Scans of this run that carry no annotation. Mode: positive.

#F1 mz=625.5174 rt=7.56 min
625.509[100]
625.520[89]
67.059[5]
69.074[5]
576.236[5]
581.760[5]

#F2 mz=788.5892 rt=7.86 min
730.533[100]
788.597[89]
788.585[77]
730.545[58]
730.518[46]
730.552[37]
730.560[29]
730.506[25]
730.571[17]

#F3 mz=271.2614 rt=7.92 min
271.263[100]
121.106[8]
57.078[4]
254.139[4]

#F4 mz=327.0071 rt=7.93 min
327.006[100]
250.997[41]
174.991[34]
251.002[34]
98.988[24]
174.986[17]
174.997[17]

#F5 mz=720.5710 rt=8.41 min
720.576[100]
720.561[73]
184.078[6]
698.676[6]
184.066[3]
600.292[3]
616.710[3]
616.745[3]
624.895[3]
659.744[3]
661.135[3]
662.479[3]
668.150[3]

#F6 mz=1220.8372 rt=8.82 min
1220.827[100]
1220.847[95]
828.549[37]
829.562[37]
828.533[32]
828.525[28]
806.565[23]
829.542[23]
829.550[23]
806.549[19]

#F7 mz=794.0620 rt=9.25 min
794.060[100]
783.560[83]
794.052[77]
782.552[76]
782.575[72]
783.576[58]

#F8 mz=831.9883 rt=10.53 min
773.575[100]
774.597[84]
745.594[33]
772.585[33]

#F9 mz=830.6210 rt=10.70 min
830.611[100]
830.623[43]
830.632[43]
772.609[37]
772.577[13]
772.585[13]
772.617[13]
772.632[11]
772.558[8]

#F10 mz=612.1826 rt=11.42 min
612.181[100]
612.191[61]
357.056[11]

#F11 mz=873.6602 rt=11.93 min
873.667[100]
873.654[91]
815.605[25]
815.617[20]
815.625[20]
815.589[10]

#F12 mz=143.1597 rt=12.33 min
143.160[100]
101.108[66]
84.081[45]
101.111[45]
83.006[22]
101.008[22]
101.120[22]

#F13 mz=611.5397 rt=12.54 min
611.533[100]
611.547[70]
576.492[33]
576.498[29]
576.515[29]
576.509[25]
313.270[17]
314.271[17]
576.526[17]
594.512[8]

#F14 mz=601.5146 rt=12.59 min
601.521[100]
601.507[83]
601.531[55]
601.500[50]
601.445[45]
601.438[39]
601.483[28]
601.431[22]
601.455[22]
601.469[22]
601.933[17]
601.968[17]
601.403[11]
601.812[5]

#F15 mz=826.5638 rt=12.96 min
826.566[100]
826.553[26]
184.072[9]
766.515[5]

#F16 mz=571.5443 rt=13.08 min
571.546[100]
562.918[19]

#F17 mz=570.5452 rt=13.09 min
570.542[100]
570.553[97]
59.062[4]

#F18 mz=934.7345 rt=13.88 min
934.735[100]
876.668[79]
876.680[74]
876.693[65]
876.659[61]
934.722[44]
876.643[35]
876.726[17]
874.581[13]
876.630[13]

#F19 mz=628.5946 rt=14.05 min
628.589[100]
628.600[95]
383.313[16]

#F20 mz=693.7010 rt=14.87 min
693.692[100]
59.060[8]
59.064[8]

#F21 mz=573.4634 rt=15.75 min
573.465[100]
573.472[51]
59.064[13]
59.069[13]
556.423[4]

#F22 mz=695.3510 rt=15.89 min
695.361[100]
695.349[79]
695.342[47]
59.066[10]

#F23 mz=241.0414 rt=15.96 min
241.041[100]
181.022[72]
181.016[45]
139.995[39]
181.977[33]
140.000[22]
122.967[17]
163.991[17]
180.982[17]

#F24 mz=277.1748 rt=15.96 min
219.002[100]
221.117[49]
235.188[49]
277.174[49]
59.061[24]

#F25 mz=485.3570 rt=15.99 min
485.359[100]
59.061[70]
485.353[70]

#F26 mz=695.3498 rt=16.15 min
695.346[100]
695.353[78]
59.061[15]
59.066[15]

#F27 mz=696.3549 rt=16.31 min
696.359[100]
696.352[66]
59.062[11]
59.066[11]

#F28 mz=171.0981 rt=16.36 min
171.100[100]
171.096[90]
84.080[20]
89.067[20]
55.068[10]

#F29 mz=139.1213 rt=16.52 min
139.123[100]
97.078[23]
54.992[4]
69.033[4]
69.044[4]
80.949[4]
83.062[4]
93.072[4]
95.050[4]
97.067[4]
97.988[4]
106.957[4]
111.050[4]
121.038[4]
121.082[4]
121.976[4]

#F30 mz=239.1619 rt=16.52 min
179.025[100]
179.033[50]
239.159[35]
137.999[26]
162.000[22]
180.995[22]

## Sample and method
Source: Homo sapiens
Study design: Plasma lipidomics of women with cervical intraepithelial neoplasia grades 1 and 2/3, cervical cancer, and healthy controls. The study asks how plasma lipids change along progression from normal to precancer to cancer.
Preparation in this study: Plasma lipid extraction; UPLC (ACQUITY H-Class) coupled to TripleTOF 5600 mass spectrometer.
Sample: material: plasma; clinical group: healthy control
Study: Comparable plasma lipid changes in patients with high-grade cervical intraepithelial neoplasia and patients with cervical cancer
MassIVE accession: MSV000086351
